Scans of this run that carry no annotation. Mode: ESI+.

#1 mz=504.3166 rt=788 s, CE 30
[66.4118,87]|[79.3569,76]|[85.0574,78]|[88.1122,100]|[98.1935,75]|[148.6048,72]|[186.4033,92]|[231.6789,79]|[288.5786,95]|[376.3970,89]

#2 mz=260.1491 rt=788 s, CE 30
[139.1310,85]|[172.9320,100]|[257.6338,82]

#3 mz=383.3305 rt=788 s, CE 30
[59.7413,19]|[67.7333,20]|[79.6098,23]|[383.3315,100]

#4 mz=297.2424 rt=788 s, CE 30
[52.0620,92]|[54.9217,97]|[66.0818,95]|[73.0849,95]|[131.1618,97]|[156.8972,94]|[156.9539,100]|[175.9176,90]|[226.2544,94]|[226.8010,94]

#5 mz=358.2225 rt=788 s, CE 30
[53.4191,50]|[53.7010,56]|[70.6079,52]|[88.1119,100]|[97.0207,59]|[97.7814,56]|[102.1276,70]|[123.7047,52]|[146.5158,57]|[151.3988,56]

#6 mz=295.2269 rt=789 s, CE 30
[60.6181,94]|[80.9288,96]|[100.2539,100]|[177.4002,95]|[200.6519,100]

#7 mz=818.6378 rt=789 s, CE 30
[184.0732,100]|[760.5861,8]

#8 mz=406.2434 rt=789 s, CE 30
[53.5035,85]|[65.5650,82]|[95.0864,87]|[99.9162,86]|[109.9868,95]|[112.8260,100]|[150.4063,89]|[302.4548,96]

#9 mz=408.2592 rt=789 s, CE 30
[70.0859,94]|[81.9127,88]|[197.1894,94]|[277.2304,100]

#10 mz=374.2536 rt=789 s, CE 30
[60.0355,55]|[88.1117,100]|[183.8756,60]|[217.2330,58]

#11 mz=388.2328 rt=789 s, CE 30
[82.5432,27]|[88.1120,100]

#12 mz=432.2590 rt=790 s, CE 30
[73.0385,29]|[88.1121,100]|[101.6135,36]|[257.4649,32]

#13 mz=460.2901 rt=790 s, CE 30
[119.0848,55]|[159.0651,100]|[287.3217,53]|[329.0825,45]

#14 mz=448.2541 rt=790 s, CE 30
[70.1187,40]|[86.9083,37]|[88.1121,100]|[115.0750,50]|[115.6384,50]|[166.2460,43]

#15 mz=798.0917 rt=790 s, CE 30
[184.0734,100]

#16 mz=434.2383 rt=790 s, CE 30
[88.1120,100]|[142.5925,91]|[150.2982,71]|[207.4498,77]|[257.1116,90]

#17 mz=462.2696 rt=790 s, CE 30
[65.4060,47]|[77.2063,54]|[88.1117,100]|[102.1281,67]|[366.3264,51]

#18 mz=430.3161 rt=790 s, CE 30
[64.8834,32]|[88.1120,100]|[94.1090,32]|[117.1522,36]|[174.0781,31]|[175.1364,31]|[188.9786,33]|[236.9979,33]|[353.9149,33]|[383.4010,31]

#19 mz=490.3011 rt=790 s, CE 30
[78.0049,53]|[88.1120,100]|[90.3645,55]|[101.0150,56]|[155.5362,54]|[170.7036,60]

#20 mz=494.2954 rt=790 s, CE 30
[181.0632,100]|[222.1419,81]|[289.9063,90]|[375.1803,73]

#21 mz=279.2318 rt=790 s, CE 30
[149.0231,100]

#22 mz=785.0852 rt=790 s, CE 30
[86.0965,4]|[146.9811,7]|[184.0733,100]

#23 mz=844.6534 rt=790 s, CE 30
[184.0733,100]|[786.6001,8]

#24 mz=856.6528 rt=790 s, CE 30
[112.2640,6]|[161.7299,6]|[166.6122,5]|[184.0731,100]|[273.4902,6]|[324.4937,6]|[798.6091,10]

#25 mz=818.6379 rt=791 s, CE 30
[86.0962,10]|[118.1594,6]|[146.9822,21]|[184.0732,100]|[605.5530,8]|[615.5405,11]|[637.5214,30]|[761.5167,12]

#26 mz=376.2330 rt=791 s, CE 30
[52.0552,63]|[88.1119,100]|[113.0596,73]|[136.1457,68]|[249.7519,60]

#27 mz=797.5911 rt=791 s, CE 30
[86.0962,5]|[184.0732,100]

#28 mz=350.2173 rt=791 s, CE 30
[50.4146,96]|[60.8871,93]|[62.2366,100]|[62.6299,96]|[231.7587,100]

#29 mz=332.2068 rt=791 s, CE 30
[55.4074,95]|[57.3611,82]|[60.7054,89]|[256.0490,89]|[274.0999,100]

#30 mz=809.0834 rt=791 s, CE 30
[86.0963,19]|[146.9817,100]|[467.2536,5]|[603.5352,20]|[604.5378,9]|[625.5164,52]|[626.5203,24]|[749.5091,25]|[750.5120,12]

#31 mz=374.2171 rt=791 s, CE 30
[70.5929,81]|[74.0964,100]|[84.2173,75]|[134.8688,84]

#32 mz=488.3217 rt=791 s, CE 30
[76.5068,65]|[88.1121,100]|[147.7643,63]|[217.0589,75]

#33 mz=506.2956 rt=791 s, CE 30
[85.0794,43]|[88.1120,100]|[108.0788,49]|[354.8813,45]|[397.1329,44]

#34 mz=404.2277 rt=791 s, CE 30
[53.9512,61]|[88.1122,100]|[99.0447,67]|[143.0715,67]|[172.1377,74]|[301.8933,71]

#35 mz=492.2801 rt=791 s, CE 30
[78.9471,64]|[88.1124,89]|[102.1277,100]|[180.1235,62]|[418.8260,62]

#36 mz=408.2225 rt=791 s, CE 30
[80.8618,85]|[84.5314,100]|[127.9623,92]|[279.2105,89]

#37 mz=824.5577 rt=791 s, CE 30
[162.9556,6]|[184.0731,100]|[765.4867,4]

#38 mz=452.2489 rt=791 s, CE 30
[89.0595,100]|[133.0853,68]|[269.2771,67]|[289.2809,60]|[361.7692,58]

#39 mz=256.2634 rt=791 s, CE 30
[61.0936,16]|[72.0409,16]|[128.8600,16]|[256.2638,100]

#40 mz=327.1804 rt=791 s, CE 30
[81.9957,79]|[255.1535,100]|[293.3615,95]|[307.7313,83]

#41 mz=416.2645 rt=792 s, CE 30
[101.4551,84]|[116.5824,94]|[149.4329,87]|[212.7466,82]|[239.1983,100]|[373.9375,81]

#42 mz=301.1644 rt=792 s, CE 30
[50.0709,87]|[112.8662,93]|[128.8534,100]|[142.1361,100]|[236.0759,88]|[257.7534,90]

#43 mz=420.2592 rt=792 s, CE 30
[52.8644,93]|[98.4332,91]|[100.8413,94]|[130.7242,93]|[146.3425,100]|[160.2290,88]|[186.0692,89]|[193.6642,87]|[251.7321,99]

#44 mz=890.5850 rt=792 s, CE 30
[146.9814,100]|[184.0734,34]|[331.3011,16]|[603.5352,21]|[625.5169,88]|[626.5148,20]|[749.5108,60]|[808.5828,86]|[857.2623,21]

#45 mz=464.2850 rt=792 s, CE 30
[50.7155,92]|[58.1529,89]|[60.2041,97]|[61.6469,93]|[72.8173,85]|[109.3945,98]|[159.3931,100]

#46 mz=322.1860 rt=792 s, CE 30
[53.3227,81]|[54.5078,81]|[90.4834,81]|[101.7371,80]|[110.1147,82]|[137.6443,100]|[259.3102,95]|[295.1278,98]

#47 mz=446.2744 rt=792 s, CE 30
[52.8874,31]|[62.0891,35]|[76.4624,43]|[88.1120,100]|[88.4839,33]|[317.0765,39]

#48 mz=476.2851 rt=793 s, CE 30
[88.1126,100]|[97.1220,67]|[110.1371,62]|[159.9887,63]|[250.7739,75]

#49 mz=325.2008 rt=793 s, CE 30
[121.2067,90]|[159.2654,87]|[181.2367,100]|[193.6622,77]

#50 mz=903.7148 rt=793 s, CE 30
[184.0734,100]|[185.0762,12]|[269.0087,8]|[302.0127,21]|[504.3477,17]|[505.3487,10]|[787.6134,13]|[822.5525,9]

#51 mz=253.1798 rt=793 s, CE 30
[65.6820,85]|[87.1364,79]|[98.7218,100]|[118.1451,82]

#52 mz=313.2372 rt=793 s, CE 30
[52.0111,100]|[73.0987,95]|[77.9916,78]|[177.1540,81]|[181.0839,81]|[185.0177,87]|[239.9014,89]

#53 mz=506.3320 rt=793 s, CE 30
[58.9053,36]|[88.1119,100]|[110.0537,36]|[176.8392,41]|[421.1848,39]|[424.3090,38]

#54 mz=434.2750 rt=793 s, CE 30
[53.0353,50]|[57.8886,47]|[78.0255,44]|[88.1120,100]|[285.1435,48]|[408.4741,55]

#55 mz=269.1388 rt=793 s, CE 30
[52.4286,78]|[67.2229,77]|[74.8925,77]|[83.3538,76]|[87.9189,79]|[104.9924,100]|[156.3237,85]

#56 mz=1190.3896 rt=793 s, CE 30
[146.9815,22]|[184.0730,100]|[504.3478,24]|[625.5127,22]|[808.5845,19]|[809.5685,14]

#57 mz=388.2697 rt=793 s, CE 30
[50.3255,27]|[55.3401,30]|[58.1183,26]|[59.1287,29]|[59.3573,28]|[67.4926,25]|[88.1121,100]|[104.5060,27]|[117.8688,28]|[273.9196,27]

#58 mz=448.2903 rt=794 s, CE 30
[88.1120,100]|[99.0446,27]|[113.0601,26]|[169.8872,25]|[195.2143,26]

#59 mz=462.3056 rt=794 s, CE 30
[59.0603,35]|[88.1120,100]|[102.1277,70]|[167.9417,35]|[237.2871,38]|[357.1781,38]

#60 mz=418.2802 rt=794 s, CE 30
[74.0966,97]|[87.6436,76]|[88.1116,89]|[274.4504,86]|[307.5014,88]|[316.5182,100]

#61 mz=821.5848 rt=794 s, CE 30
[86.0965,20]|[146.9822,42]|[184.0737,100]|[198.9745,12]|[221.0808,10]|[388.8654,9]|[638.5204,36]|[762.5248,13]

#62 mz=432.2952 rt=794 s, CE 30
[59.0602,26]|[88.1116,100]|[134.9009,20]|[198.1875,20]

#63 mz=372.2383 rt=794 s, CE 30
[56.9320,35]|[57.4537,40]|[57.8367,40]|[88.1120,100]|[99.6674,36]|[144.5302,36]

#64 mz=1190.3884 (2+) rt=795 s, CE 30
[184.0736,100]|[625.5178,42]|[808.5830,52]

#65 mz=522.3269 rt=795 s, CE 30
[87.3604,82]|[95.1698,76]|[102.1280,100]|[105.7608,87]|[135.6322,94]|[178.9503,86]|[379.6357,92]|[439.9423,93]

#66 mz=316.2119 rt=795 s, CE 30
[54.0818,79]|[69.9378,81]|[88.0663,83]|[210.9428,91]|[316.2094,100]

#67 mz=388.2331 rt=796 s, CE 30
[76.8841,17]|[88.1119,100]|[94.0245,16]|[275.6487,17]

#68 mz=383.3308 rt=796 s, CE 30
[60.7714,26]|[62.5334,22]|[80.3213,20]|[240.0888,18]|[299.7438,21]|[383.3289,100]

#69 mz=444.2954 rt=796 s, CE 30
[82.7332,48]|[88.1120,100]|[102.1272,76]

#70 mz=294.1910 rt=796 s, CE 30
[99.5983,100]|[107.8423,98]

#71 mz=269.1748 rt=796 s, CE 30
[70.7243,95]|[115.5213,89]|[119.9790,100]|[125.3351,97]|[126.0200,94]|[135.6661,87]|[206.3947,85]

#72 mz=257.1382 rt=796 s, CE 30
[87.8646,100]

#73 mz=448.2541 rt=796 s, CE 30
[63.0469,19]|[88.1119,100]|[100.9994,18]|[123.0808,26]|[162.9168,21]|[167.1228,19]|[179.2146,20]|[250.0938,20]

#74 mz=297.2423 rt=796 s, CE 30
[57.5821,100]|[84.7511,98]|[84.7581,86]|[102.2299,98]|[129.2667,96]|[220.6286,100]|[221.4644,92]|[274.6529,92]

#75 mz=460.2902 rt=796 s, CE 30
[59.0602,51]|[88.1121,86]|[102.1274,52]|[119.0858,69]|[142.0984,39]|[159.0655,100]|[383.3149,97]|[414.7587,40]|[451.3978,44]

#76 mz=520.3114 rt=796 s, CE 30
[73.9872,54]|[88.1118,100]|[102.1271,61]|[237.0683,58]

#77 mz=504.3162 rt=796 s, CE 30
[88.1121,100]|[95.7576,29]|[102.1279,41]|[109.3832,29]|[111.4025,27]|[123.3196,30]|[141.2836,30]

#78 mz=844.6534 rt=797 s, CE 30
[184.0733,100]|[786.6013,8]

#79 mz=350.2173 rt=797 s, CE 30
[50.1949,85]|[69.5434,80]|[75.1618,89]|[126.4880,87]|[239.9648,100]|[241.8406,86]|[300.5756,86]

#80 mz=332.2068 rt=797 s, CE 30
[50.8703,66]|[62.3992,82]|[76.7581,66]|[88.1122,100]|[102.4977,79]|[131.4863,64]|[169.0862,92]

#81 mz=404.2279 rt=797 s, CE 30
[59.0603,68]|[81.9683,40]|[88.1118,100]|[120.0846,40]|[282.7488,38]

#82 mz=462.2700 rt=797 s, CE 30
[87.9001,80]|[88.1123,100]|[92.0347,85]|[102.1276,94]|[258.9056,92]|[417.2623,89]

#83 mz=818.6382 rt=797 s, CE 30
[135.0647,13]|[137.1231,14]|[184.0732,100]

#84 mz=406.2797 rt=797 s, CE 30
[51.8398,63]|[69.1598,61]|[73.8408,50]|[88.1119,100]|[99.0435,64]|[109.8183,57]|[186.0635,84]

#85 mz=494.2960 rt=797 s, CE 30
[64.2254,83]|[95.0858,100]|[172.2517,95]|[179.7717,88]|[189.6953,89]|[267.8456,85]|[273.5125,83]

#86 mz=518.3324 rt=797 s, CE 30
[59.0604,50]|[66.9721,32]|[83.9277,35]|[88.1120,100]|[366.6724,44]

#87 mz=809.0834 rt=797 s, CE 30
[86.0962,21]|[146.9816,100]|[467.2550,6]|[603.5349,24]|[604.5368,10]|[625.5161,51]|[626.5204,21]|[749.5082,24]|[750.5115,14]

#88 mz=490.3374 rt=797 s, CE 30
[59.0604,39]|[84.8811,28]|[88.1120,100]|[186.9273,32]|[323.8509,33]

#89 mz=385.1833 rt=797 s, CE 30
[88.1122,81]|[90.8729,52]|[97.0648,100]

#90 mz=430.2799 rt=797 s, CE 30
[59.0604,45]|[80.5813,30]|[88.1120,100]|[152.3074,38]

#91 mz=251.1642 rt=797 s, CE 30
[75.1540,84]|[129.3515,100]|[138.8866,79]|[154.5347,91]|[195.3869,83]|[195.5356,83]

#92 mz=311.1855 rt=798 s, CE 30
[55.5067,97]|[118.0354,100]|[300.2066,95]

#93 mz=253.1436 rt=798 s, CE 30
[50.8810,88]|[139.5060,100]

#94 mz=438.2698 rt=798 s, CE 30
[61.7419,42]|[65.3614,44]|[94.1656,46]|[96.4294,45]|[96.7527,39]|[122.2850,41]|[130.5354,47]|[133.0862,100]|[223.9090,44]|[239.1481,61]

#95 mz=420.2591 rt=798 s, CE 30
[59.0604,100]|[63.5803,70]|[83.9455,80]|[94.0561,81]|[180.7127,75]

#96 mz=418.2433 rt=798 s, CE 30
[58.7867,46]|[70.6686,48]|[78.9311,39]|[88.1117,100]|[91.6181,45]|[96.8309,46]|[128.7894,54]|[144.6744,47]|[212.5699,50]|[376.4114,52]

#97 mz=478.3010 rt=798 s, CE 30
[88.1116,100]|[88.7872,9]|[329.4496,10]

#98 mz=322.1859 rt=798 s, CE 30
[52.2663,100]|[53.6730,90]|[54.2548,90]|[54.3966,85]|[61.1461,85]|[63.2914,84]|[65.7691,82]|[104.2280,80]|[163.7855,86]|[213.5572,79]

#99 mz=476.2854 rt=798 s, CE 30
[73.3226,38]|[88.1119,100]|[120.4778,34]|[269.5246,40]|[413.2141,37]|[434.7722,38]

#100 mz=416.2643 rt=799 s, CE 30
[60.9828,33]|[77.0251,31]|[88.1121,100]|[139.0755,29]|[141.8284,27]|[332.7270,30]

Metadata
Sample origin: Caenorhabditis elegans
Acquired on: Thermo Orbitrap ID-X Tribrid
Time: day 1 adult
Material: whole worms (day 1 adults)
Method: positive mode lipidomics, C18
Genotype: osm-8(dr170) mutant
Medium: NGM plates with OP50, 51 mM NaCl
This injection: sample source: C.Elegans tissue
Dataset: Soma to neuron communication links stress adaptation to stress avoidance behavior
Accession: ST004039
